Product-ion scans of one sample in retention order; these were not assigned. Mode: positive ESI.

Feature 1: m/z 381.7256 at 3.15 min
Peak m/z:
89.0599,133.0851,144.0779,155.0983,166.0900,177.1119,188.1025,207.0516,210.1143,232.1342,240.1145,277.0971,359.1815,362.2155,362.7263,373.2128,373.7160,374.2213
Abundance:
1.000,0.433,0.124,0.091,0.502,0.263,0.473,0.076,0.322,0.207,0.072,0.092,0.096,0.087,0.070,0.564,0.214,0.077

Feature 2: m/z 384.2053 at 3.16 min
Peak m/z:
89.0575,90.0637,122.0655,133.0860,144.0789,166.0879,177.1136,178.1171,188.1049,210.1184,221.1406,265.1740,297.0191,337.6873,373.2157,373.7182,381.7005,384.2052
Abundance:
0.055,0.013,0.012,0.060,0.028,0.026,0.033,0.015,0.024,0.026,0.018,0.012,0.012,0.014,0.028,0.028,0.039,1.000

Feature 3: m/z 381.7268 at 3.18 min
Peak m/z:
89.0580,133.0862,144.0726,155.0998,161.0645,166.0932,175.0953,177.1123,188.1038,195.1164,210.1188,221.1375,232.1290,262.1208,276.1556,359.1856,373.2176,374.2219
Abundance:
1.000,0.586,0.327,0.232,0.151,0.498,0.215,0.189,0.549,0.195,0.212,0.178,0.158,0.205,0.205,0.232,0.481,0.229

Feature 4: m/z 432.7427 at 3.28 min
Peak m/z:
89.0605,103.0373,118.1564,121.0523,121.0826,133.0833,168.0565,171.0874,177.1140,188.1023,217.1046,221.1385,235.1241,254.1450,265.1772,303.1489,317.6594,424.2328
Abundance:
0.604,1.000,0.483,0.374,0.363,0.527,0.406,0.385,0.681,0.461,0.583,0.539,0.374,0.527,0.472,0.385,0.428,0.439

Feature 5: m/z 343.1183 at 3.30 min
Peak m/z:
86.0927,107.0486,108.0516,177.0544,178.0625,182.0618,183.0593,195.0501,219.0641,237.0774,255.1046,263.0795,281.0899,291.0796,299.0951,309.0869,325.1013,327.0967
Abundance:
0.076,1.000,0.128,0.159,0.061,0.061,0.059,0.056,0.309,0.320,0.059,0.081,0.094,0.068,0.062,0.150,0.118,0.409

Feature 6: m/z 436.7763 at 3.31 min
Peak m/z:
80.0546,87.0424,89.0588,133.0870,144.0762,146.0934,155.0967,166.0926,177.1122,178.1118,188.1032,199.1284,221.1394,232.1308,243.1550,283.1780,428.2714,435.2161
Abundance:
0.066,0.064,0.886,1.000,0.246,0.121,0.119,0.347,0.358,0.064,0.311,0.278,0.484,0.139,0.076,0.083,0.169,0.318

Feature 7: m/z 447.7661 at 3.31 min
Peak m/z:
89.0585,133.0854,144.0768,166.0899,177.1132,188.1044,199.1293,210.1152,221.1395,232.1326,243.1532,254.1440,276.1570,425.2249,428.2683,439.2542,439.7483,446.2391
Abundance:
0.996,0.881,0.230,0.626,1.000,0.436,0.155,0.354,0.192,0.403,0.124,0.454,0.164,0.166,0.141,0.779,0.224,0.129

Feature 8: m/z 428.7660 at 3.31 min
Peak m/z:
80.0547,87.0449,89.0595,102.0661,107.0721,124.0799,133.0857,134.0913,142.0922,146.0935,155.0992,168.1076,177.1118,178.1125,199.1243,221.1367,265.1678,327.2053
Abundance:
0.109,0.149,1.000,0.089,0.055,0.070,0.870,0.134,0.051,0.093,0.300,0.048,0.538,0.048,0.081,0.175,0.081,0.048

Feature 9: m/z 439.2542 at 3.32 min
Peak m/z:
80.0544,89.0594,90.0626,102.0659,107.0687,124.0797,133.0858,134.0899,144.0773,166.0907,177.1117,188.1037,199.1299,210.1178,221.1411,232.1290,283.1736,428.7686
Abundance:
0.095,1.000,0.112,0.075,0.076,0.071,0.851,0.062,0.290,0.277,0.318,0.443,0.097,0.141,0.204,0.134,0.130,0.139

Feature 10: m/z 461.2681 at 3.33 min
Peak m/z:
89.0583,124.0810,133.0855,134.0929,144.0769,155.1034,166.0906,177.1102,188.1028,199.1229,210.1196,221.1368,232.1316,254.1448,283.1738,450.2742,450.7887,461.2671
Abundance:
0.992,0.074,1.000,0.076,0.306,0.085,0.371,0.579,0.459,0.073,0.156,0.282,0.088,0.132,0.091,0.155,0.104,0.134

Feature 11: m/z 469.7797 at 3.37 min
Peak m/z:
89.0597,133.0854,144.0784,166.0885,177.0883,177.1135,188.1024,210.1179,221.1388,232.1293,249.1171,254.1401,276.1546,277.1614,459.2952,461.2711,461.7662,467.2592
Abundance:
1.000,0.844,0.403,0.314,0.126,0.379,0.397,0.257,0.156,0.358,0.126,0.178,0.115,0.093,0.091,0.336,0.200,0.126

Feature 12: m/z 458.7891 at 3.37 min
Peak m/z:
89.0602,133.0853,155.0997,162.1014,166.0891,175.1006,177.1131,188.1057,199.1250,210.1167,221.1446,231.9855,243.1503,265.1698,283.1712,397.2479,450.2799,457.2414
Abundance:
0.622,1.000,0.115,0.083,0.217,0.089,0.567,0.135,0.202,0.085,0.131,0.085,0.100,0.141,0.124,0.140,0.110,0.106

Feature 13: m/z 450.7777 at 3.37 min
Peak m/z:
80.0537,87.0479,88.0454,89.0586,102.0666,111.0751,124.0798,133.0869,134.0862,146.0939,155.0970,164.1030,175.0958,177.1140,199.1279,221.1373,265.1643,411.0921
Abundance:
0.096,0.072,0.057,0.551,0.107,0.046,0.251,1.000,0.054,0.050,0.260,0.064,0.063,0.301,0.172,0.148,0.120,0.047

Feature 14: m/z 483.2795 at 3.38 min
Peak m/z:
87.0419,89.0591,133.0854,144.0781,155.0997,166.0901,177.1130,188.1053,199.1263,210.1165,221.1377,232.1318,254.1398,265.1671,283.1748,472.2851,481.2590,481.2926
Abundance:
0.101,1.000,0.853,0.189,0.104,0.357,0.505,0.338,0.274,0.172,0.154,0.151,0.130,0.104,0.097,0.105,0.098,0.090

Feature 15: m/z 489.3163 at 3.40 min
Peak m/z:
89.0603,133.0849,166.0907,177.1112,188.1060,210.1204,221.1382,232.1318,254.1316,265.1681,295.6897,353.2143,473.2920,480.8122,483.2785,486.2561,487.2560,487.7838
Abundance:
0.713,1.000,0.142,0.316,0.387,0.194,0.201,0.157,0.169,0.164,0.240,0.157,0.164,0.338,0.368,0.167,0.429,0.125

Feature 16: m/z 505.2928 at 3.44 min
Peak m/z:
89.0593,102.0664,133.0856,134.0891,144.0770,166.0924,177.1131,188.1035,199.1253,210.1175,221.1377,232.1273,243.1517,254.1464,265.1678,494.3030,494.8031,505.2914
Abundance:
0.892,0.070,1.000,0.088,0.262,0.290,0.309,0.215,0.085,0.344,0.173,0.165,0.101,0.151,0.081,0.126,0.062,0.103

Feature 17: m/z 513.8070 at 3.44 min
Peak m/z:
89.0603,131.0696,133.0842,144.0830,166.0898,177.1178,188.1041,210.1158,232.1300,243.1538,254.1439,276.1537,298.1688,494.3032,502.8129,505.2948,505.7990,506.3082
Abundance:
0.623,0.134,0.698,0.191,0.290,0.278,0.578,0.282,0.282,0.144,0.284,0.276,0.239,0.203,0.215,1.000,0.308,0.195

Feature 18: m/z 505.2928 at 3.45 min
Peak m/z:
89.0573,103.0386,131.0688,133.0867,144.0745,146.0947,166.0889,177.1127,186.1198,188.1013,210.1174,219.1238,221.1420,232.1286,276.1572,483.2800,503.2660,505.2895
Abundance:
0.832,0.131,0.134,1.000,0.281,0.166,0.372,0.719,0.093,0.463,0.331,0.136,0.317,0.213,0.120,0.159,0.175,0.186

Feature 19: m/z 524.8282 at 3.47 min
Peak m/z:
89.0609,90.0605,102.0669,133.0860,144.0767,166.0901,175.0990,177.1130,188.1049,199.1245,210.1200,221.1383,254.1410,265.1643,276.1559,516.3162,523.2760,524.8250
Abundance:
0.775,0.087,0.081,1.000,0.096,0.216,0.079,0.742,0.333,0.251,0.149,0.517,0.114,0.086,0.109,0.179,0.325,0.133

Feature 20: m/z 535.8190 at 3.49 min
Peak m/z:
80.0538,89.0589,117.0948,133.0855,144.0766,155.0999,162.7947,166.0871,177.1119,199.1274,221.1379,232.1357,243.1512,254.1426,524.8251,525.3080,527.3057,527.7998
Abundance:
0.217,1.000,0.130,0.889,0.307,0.170,0.130,0.203,0.749,0.199,0.345,0.158,0.175,0.340,0.251,0.142,0.492,0.423

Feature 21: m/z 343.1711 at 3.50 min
Peak m/z:
86.0675,144.0771,166.9385,176.9470,178.1146,195.0741,207.0159,225.0624,237.1756,247.1536,255.1022,273.7520,290.1942,310.9716,341.0500,341.2607,343.1732
Abundance:
0.123,0.056,0.079,0.056,0.067,0.067,0.076,0.058,0.079,0.056,0.061,0.047,0.067,0.053,0.088,0.105,1.000

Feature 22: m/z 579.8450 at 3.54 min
Peak m/z:
80.0555,89.0597,133.0854,166.0913,177.1113,188.1017,221.1369,232.1302,254.1399,276.1591,568.8488,569.3584,571.3352,571.8375,572.3407,577.3701,577.8759,579.8484
Abundance:
0.108,0.655,0.593,0.284,0.504,0.156,0.302,0.121,0.104,0.126,0.155,0.156,1.000,0.430,0.185,0.192,0.118,0.941

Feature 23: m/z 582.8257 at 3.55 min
Peak m/z:
89.0599,131.0689,133.0840,144.0771,166.0921,177.1116,188.1037,193.0512,232.1311,254.1405,536.8036,571.3314,571.8333,579.3020,579.8514,580.3506,580.8455,582.8249
Abundance:
0.140,0.037,0.216,0.070,0.080,0.110,0.103,0.051,0.042,0.053,0.043,0.214,0.144,0.041,0.253,0.219,0.086,1.000

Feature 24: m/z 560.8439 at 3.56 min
Peak m/z:
87.0458,89.0605,90.0621,102.0659,107.0678,133.0858,134.0895,177.1128,178.1213,199.1258,221.1385,227.1052,229.1395,243.1536,320.0610,389.1975,406.2368,469.3378
Abundance:
0.118,0.661,0.059,0.067,0.083,1.000,0.078,0.498,0.110,0.226,0.385,0.061,0.061,0.293,0.062,0.062,0.073,0.061

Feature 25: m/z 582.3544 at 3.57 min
Peak m/z:
80.0569,87.0451,89.0594,90.0616,102.0677,124.0804,131.0725,133.0857,134.0895,155.0993,175.0963,177.1120,199.1258,221.1399,243.1535,265.1661,579.8120,580.3519
Abundance:
0.069,0.125,0.701,0.069,0.082,0.071,0.073,1.000,0.083,0.276,0.107,0.672,0.227,0.390,0.162,0.154,0.081,0.072

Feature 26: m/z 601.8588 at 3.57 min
Peak m/z:
89.0590,133.0858,144.0787,166.0897,177.1118,188.1012,210.1203,221.1393,243.1526,254.1407,276.1567,590.8680,591.3709,593.3463,593.8511,594.3480,599.3845,601.8585
Abundance:
0.562,0.646,0.181,0.274,0.526,0.227,0.203,0.240,0.102,0.207,0.116,0.219,0.363,0.728,0.213,0.173,0.351,1.000

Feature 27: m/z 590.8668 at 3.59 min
Peak m/z:
87.0453,89.0597,103.0413,117.0896,133.0857,144.0766,164.1082,177.1122,178.1178,188.1026,199.1247,210.1113,221.1359,243.1513,254.1430,327.2119,582.3586,589.3028
Abundance:
0.294,0.702,0.218,0.131,1.000,0.214,0.127,0.505,0.147,0.285,0.183,0.207,0.225,0.258,0.158,0.127,0.134,0.172

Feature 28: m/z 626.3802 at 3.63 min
Peak m/z:
89.0593,102.0665,124.0817,133.0858,155.0972,175.0971,177.1123,199.1254,221.1381,243.1537,265.1676,269.9423,541.0078,622.0286,623.0320,623.8774,624.0345,624.3726
Abundance:
0.410,0.068,0.090,0.746,0.061,0.056,0.496,0.161,0.184,0.179,0.104,0.057,0.055,0.060,1.000,0.059,0.291,0.063

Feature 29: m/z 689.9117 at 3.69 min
Peak m/z:
89.0601,101.1254,133.0880,134.0876,166.0889,177.1152,221.1342,225.1342,239.1445,361.7295,370.0873,423.2522,679.4276,681.4075,681.8986,687.4284,687.9328,689.9128
Abundance:
0.291,0.076,0.353,0.099,0.146,0.371,0.146,0.082,0.075,0.108,0.095,0.082,0.153,0.278,0.220,0.459,0.295,1.000

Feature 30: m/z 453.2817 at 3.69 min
Peak m/z:
80.0542,89.0595,102.0685,124.0799,133.0851,134.0892,144.0738,155.0984,164.1055,166.0885,177.1121,188.0948,199.1263,210.1154,221.1404,243.1504,265.1712,437.2385
Abundance:
0.180,0.961,0.250,0.366,1.000,0.121,0.175,0.146,0.129,0.374,0.507,0.211,0.141,0.209,0.153,0.281,0.129,0.274

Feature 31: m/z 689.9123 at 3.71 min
Peak m/z:
89.0606,133.0868,161.1203,175.0916,177.1120,199.1246,221.1384,243.1473,265.1658,327.1969,481.2749,570.3594,678.9270,679.4123,681.4051,681.9177,687.9255,689.9158
Abundance:
0.846,0.861,0.154,0.174,0.402,0.262,0.224,0.197,0.182,0.259,0.162,0.185,0.235,0.220,0.336,0.305,0.166,1.000

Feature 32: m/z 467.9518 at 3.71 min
Peak m/z:
80.0536,81.0601,87.0421,89.0597,102.0685,124.0793,133.0856,146.0986,166.0900,177.1116,188.1028,199.1268,215.1298,221.1392,243.1569,303.1807,309.1938,349.1938
Abundance:
0.093,0.076,0.079,1.000,0.232,0.171,0.583,0.102,0.135,0.307,0.250,0.135,0.150,0.283,0.079,0.081,0.114,0.081

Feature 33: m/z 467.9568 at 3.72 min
Peak m/z:
80.0549,89.0603,102.0672,124.0804,131.0770,133.0852,134.0893,144.0785,146.0936,164.1041,166.0911,177.1136,188.1046,215.1284,221.1429,435.2593,453.2733,466.3056
Abundance:
0.225,1.000,0.267,0.639,0.168,0.914,0.161,0.218,0.161,0.225,0.250,0.505,0.124,0.552,0.389,0.191,0.158,0.119

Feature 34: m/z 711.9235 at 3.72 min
Peak m/z:
90.0636,133.0878,146.0979,177.1134,252.1717,254.1427,345.1601,453.2120,567.2986,610.4658,701.9171,701.9597,703.4160,703.9286,704.4033,709.4732,709.9446,711.9261
Abundance:
0.099,0.675,0.102,0.226,0.099,0.121,0.121,0.094,0.124,0.102,0.099,0.143,0.187,0.146,0.116,0.212,0.510,1.000

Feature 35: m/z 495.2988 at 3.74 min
Peak m/z:
87.0417,89.0607,133.0847,144.0791,166.0889,177.1119,188.1057,199.1300,232.1320,243.1536,324.1823,376.2030,396.3286,397.3297,414.3384,415.3427,437.2450,495.3000
Abundance:
0.133,0.423,0.517,0.170,0.354,0.153,0.321,0.151,0.114,0.121,0.125,0.094,0.707,0.166,1.000,0.233,0.090,0.235

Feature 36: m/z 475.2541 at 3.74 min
Peak m/z:
87.0425,89.0591,111.0736,124.0804,133.0853,134.0911,142.0928,146.0924,155.0970,164.1144,166.0894,168.1070,175.0948,177.1135,199.1249,221.1436,243.1592,475.2535
Abundance:
0.124,1.000,0.108,0.131,0.864,0.099,0.055,0.103,0.161,0.056,0.081,0.064,0.069,0.543,0.105,0.170,0.074,0.403

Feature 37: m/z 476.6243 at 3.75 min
Peak m/z:
80.0546,89.0591,95.0532,102.0691,124.0506,124.0815,133.0852,146.0952,155.0991,164.1016,168.1005,177.1111,199.1282,221.1396,284.1248,353.2148,415.2572,460.2883
Abundance:
0.223,1.000,0.064,0.118,0.058,0.232,0.903,0.143,0.313,0.083,0.077,0.455,0.144,0.074,0.067,0.069,0.066,0.066

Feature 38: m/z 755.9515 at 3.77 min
Peak m/z:
89.0596,133.0869,134.0895,136.1089,146.0783,175.1043,221.1393,276.1739,391.6874,420.2128,424.5016,621.9777,670.1619,744.9598,747.9205,753.4744,753.9669,755.9495
Abundance:
0.394,0.334,0.216,0.115,0.121,0.138,0.262,0.190,0.243,0.118,0.118,0.203,0.121,0.177,0.161,0.751,0.171,1.000

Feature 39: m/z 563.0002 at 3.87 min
Peak m/z:
80.0557,89.0594,102.0689,124.0811,131.0698,133.0857,142.0956,146.0902,155.0974,177.1124,188.1036,199.1280,210.1152,221.1395,232.1275,254.1421,277.0340,283.1726
Abundance:
0.086,0.557,0.196,0.138,0.068,1.000,0.083,0.089,0.331,0.651,0.076,0.244,0.241,0.235,0.137,0.086,0.064,0.089

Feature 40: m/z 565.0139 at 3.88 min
Peak m/z:
87.0426,89.0599,102.0666,124.0807,133.0855,135.0979,144.0783,155.0978,168.1037,177.1125,178.1179,188.1043,199.1246,221.1383,243.1508,254.1447,265.1635,353.2071
Abundance:
0.182,0.628,0.154,0.132,1.000,0.056,0.077,0.185,0.061,0.532,0.075,0.074,0.337,0.395,0.104,0.104,0.075,0.053

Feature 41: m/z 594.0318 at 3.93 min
Peak m/z:
89.0592,102.0691,124.0828,133.0856,146.0944,155.0999,175.0955,177.1098,190.1188,199.1268,221.1405,265.1662,266.1378,287.1691,345.1861,406.2640,467.2521,591.3152
Abundance:
1.000,0.295,0.243,0.845,0.219,0.221,0.124,0.623,0.124,0.117,0.359,0.150,0.103,0.097,0.124,0.098,0.093,0.166

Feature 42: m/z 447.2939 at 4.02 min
Peak m/z:
89.0605,124.0807,133.0871,156.1012,187.1519,225.0614,271.2074,273.2275,293.1994,333.2426,334.0137,377.1829,406.2546,428.3079,429.3200,430.3253,445.2751,447.2976
Abundance:
0.120,0.068,0.073,0.075,0.073,0.084,0.164,0.086,0.073,0.073,0.077,0.082,0.084,0.114,0.091,0.280,0.084,1.000

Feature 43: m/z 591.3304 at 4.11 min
Peak m/z:
80.0551,89.0571,102.0675,109.0571,133.0843,146.0943,155.0994,166.0906,177.1080,181.1483,243.1569,249.0497,349.1808,405.2081,483.2267,556.6748,589.3192,591.3345
Abundance:
0.179,0.358,0.149,0.118,0.410,0.182,0.240,0.226,0.132,0.132,0.196,0.096,0.096,0.099,0.105,0.154,0.162,1.000

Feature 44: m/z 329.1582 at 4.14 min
Peak m/z:
81.0656,107.0443,137.0594,147.0788,159.9713,170.0581,181.0322,188.0340,208.9857,215.0406,221.1918,225.1095,264.8464,270.0608,283.1496,321.1230,327.1552,329.1561
Abundance:
0.093,0.074,0.074,0.058,0.058,0.069,0.058,0.093,0.066,0.074,0.085,0.069,0.077,0.061,0.291,0.093,0.077,1.000

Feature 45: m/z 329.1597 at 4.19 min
Peak m/z:
109.0982,133.0839,167.1020,169.1009,194.9150,195.0198,211.1382,213.0000,225.0601,225.1060,235.0403,283.1441,292.0478,310.0700,313.1906,317.1992,327.1620,329.1593
Abundance:
0.070,0.106,0.080,0.077,0.096,0.099,0.061,0.067,0.064,0.087,0.074,0.106,0.083,0.080,0.109,0.080,0.176,1.000

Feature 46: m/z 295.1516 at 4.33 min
Peak m/z:
83.0101,95.0842,96.0857,105.0683,123.0794,149.1327,153.1309,175.1095,215.1420,221.1743,225.1417,235.1283,236.1238,237.1129,238.0040,261.2188,277.2163,295.1537
Abundance:
0.041,0.078,0.026,0.024,0.027,0.026,0.040,0.049,0.026,0.023,0.021,0.136,0.032,0.027,0.026,0.029,0.023,1.000

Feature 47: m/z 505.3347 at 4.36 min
Peak m/z:
131.0837,135.0984,146.0915,159.0123,237.0234,258.2378,266.8960,284.9835,325.1903,331.0107,355.1294,387.2453,394.0592,422.0118,438.3086,441.1625,468.0606,505.3347
Abundance:
0.030,0.039,0.035,0.036,0.038,0.033,0.031,0.030,0.040,0.046,0.030,0.035,0.044,0.033,0.030,0.044,0.031,1.000

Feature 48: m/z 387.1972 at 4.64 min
Peak m/z:
129.1018,137.0618,177.0578,182.0985,247.9906,269.1745,270.2361,325.2161,331.0374,341.1918,342.1901,369.2499,371.2235,372.2458,373.7116,385.1616,385.1907,387.1982
Abundance:
0.046,0.061,0.048,0.046,0.050,0.052,0.048,0.050,0.050,0.071,0.084,0.070,0.062,0.107,0.054,0.088,0.048,1.000

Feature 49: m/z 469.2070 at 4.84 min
Peak m/z:
83.0114,118.0746,119.0826,147.1152,171.1164,277.1485,341.2200,347.1772,365.1826,407.1966,409.1824,409.4796,410.1750,422.7534,427.1816,466.2338,467.2311,469.2107
Abundance:
0.087,0.087,0.226,0.315,0.079,0.139,0.087,0.122,0.122,0.155,0.497,0.082,0.098,0.087,0.082,0.084,0.247,1.000

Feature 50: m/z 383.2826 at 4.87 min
Peak m/z:
89.0583,171.1376,172.1416,365.2574
Abundance:
0.037,1.000,0.122,0.116

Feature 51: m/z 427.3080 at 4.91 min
Peak m/z:
171.1377,172.1405,409.2791,410.2890
Abundance:
1.000,0.138,0.108,0.066

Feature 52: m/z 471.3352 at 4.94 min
Peak m/z:
133.0872,171.1375,172.1413,453.3045,454.3082,471.3374
Abundance:
0.040,1.000,0.104,0.182,0.057,0.036

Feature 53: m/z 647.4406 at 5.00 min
Peak m/z:
89.0596,133.0850,171.1377,172.1414,177.1122,629.4111,630.4100,647.4429
Abundance:
0.055,0.055,1.000,0.107,0.049,0.141,0.046,0.234

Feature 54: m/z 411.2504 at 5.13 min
Peak m/z:
81.0676,84.0814,93.0647,149.1308,163.1132,291.1590,315.2300,332.2032,349.1986,351.1790,352.1785,353.1994,353.2248,387.1210,392.3633,395.3058,409.2092,411.2506
Abundance:
0.021,0.019,0.019,0.083,0.017,0.042,0.017,0.018,0.055,0.121,0.055,0.018,0.019,0.021,0.020,0.018,0.091,1.000

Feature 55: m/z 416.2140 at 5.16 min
Peak m/z:
119.0853,120.0894,129.0557,135.0794
Abundance:
1.000,0.143,0.033,0.153

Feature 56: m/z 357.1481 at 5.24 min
Peak m/z:
95.0160,110.0745,129.0364,159.0760,177.0251,203.1458,216.1418,222.1436,277.0061,314.1881,323.2455,326.3441,331.1889,332.1977,340.8719,355.0639,355.1306,357.1460
Abundance:
0.054,0.081,0.064,0.069,0.064,0.071,0.069,0.059,0.061,0.108,0.081,0.049,0.056,0.191,0.069,0.059,0.054,1.000

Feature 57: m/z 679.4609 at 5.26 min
Peak m/z:
89.0607,142.0721,258.1317,277.0072,321.1513,325.2045,330.2092,335.1644,343.1308,357.1537,375.2086,428.0077,484.3061,557.3002,560.2750,663.7872,677.2841,679.4617
Abundance:
0.019,0.013,0.015,0.020,0.016,0.012,0.016,0.018,0.013,0.034,0.018,0.014,0.016,0.015,0.013,0.012,0.039,1.000

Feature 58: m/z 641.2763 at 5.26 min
Peak m/z:
102.0680,129.0678,133.0891,199.1445,200.1513,257.1903,305.8670,339.1945,425.2126,461.2147,521.2310,521.2703,579.2736,580.2762,581.2598,582.2498,639.3011,641.2786
Abundance:
0.051,0.073,0.083,0.142,0.071,0.083,0.061,0.053,0.059,0.113,0.103,0.061,0.176,0.053,0.259,0.127,0.478,1.000

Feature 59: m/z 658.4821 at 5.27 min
Peak m/z:
113.0569,117.0903,131.0823,173.1221,175.1339,176.1383,233.1757,291.2177,292.2247,293.2323,343.1339,349.2505,357.1536,623.4713,655.2635,655.3303,656.8652,658.4743
Abundance:
0.130,0.965,0.081,0.137,1.000,0.178,0.731,0.093,0.155,0.088,0.558,0.111,0.190,0.111,0.081,0.111,0.079,0.130

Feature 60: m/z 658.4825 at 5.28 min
Peak m/z:
95.0521,117.0907,175.1022,175.1320,181.0967,211.1564,213.1673,233.1745,291.2135,330.1230,339.6713,343.1432,357.1480,407.2996,483.3495,527.2742,648.8824,656.0269
Abundance:
0.115,0.533,0.093,1.000,0.117,0.124,0.075,0.250,0.188,0.075,0.077,0.137,0.193,0.080,0.137,0.089,0.111,0.124

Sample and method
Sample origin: Homo sapiens
Acquired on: maXis
Study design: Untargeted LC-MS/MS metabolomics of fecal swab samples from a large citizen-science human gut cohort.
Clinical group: healthy
Extract: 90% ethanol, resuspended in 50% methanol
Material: feces
Project: AmericanGut3K dataset
Tags: Fecal
